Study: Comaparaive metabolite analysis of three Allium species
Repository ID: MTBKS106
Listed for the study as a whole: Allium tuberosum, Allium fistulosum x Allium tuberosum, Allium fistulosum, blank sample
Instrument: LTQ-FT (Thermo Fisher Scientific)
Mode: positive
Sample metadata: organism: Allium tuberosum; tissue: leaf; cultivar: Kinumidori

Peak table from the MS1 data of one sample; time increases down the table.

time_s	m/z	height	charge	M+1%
2614	463.121	2.4e4	-	-
2614	866.986	2.2e4	-	-
2614	551.425	1.6e4	-	-
2615	391.111	7.1e4	-	-
2615	780.556	1.8e4	-	-
2615	541.275	1.8e4	-	-
2615	1120.734	1.3e4	-	-
2617	1138.010	7.9e4	-	-
2617	758.588	1.5e4	-	-
2619	464.131	8.3e4	-	-
2619	812.421	2.1e4	-	-
2619	198.185	1.4e4	-	-
2619	612.291	1.3e4	-	-
2619	380.024	1.3e4	-	-
2621	1138.343	4.4e4	-	-
2621	1137.973	2.7e4	-	-
2622	469.354	7.0e4	-	-
2622	810.435	4.4e4	-	-
2622	378.029	2.6e4	-	-
2622	1136.969	1.8e4	-	-
2622	744.555	1.3e4	-	-
2624	235.183	6.2e4	-	-
2624	376.031	3.3e4	-	-
2624	810.880	2.9e4	-	-
2624	558.920	1.6e4	-	-
2626	224.012	2.5e4	-	-
2626	279.305	2.4e4	-	-
2626	741.197	1.6e4	-	-
2626	739.512	1.5e4	-	-
2628	381.036	4.9e4	-	-
2628	1133.747	4.5e4	-	-
2628	537.142	2.6e4	-	-
2628	345.282	1.6e4	-	-
2628	777.235	1.6e4	-	-
2628	758.543	1.5e4	-	-
2629	485.266	2.7e4	-	-
2629	866.736	2.1e4	-	-
2629	704.211	1.7e4	-	-
2631	541.617	1.6e4	-	-
2633	309.998	3.4e4	-	-
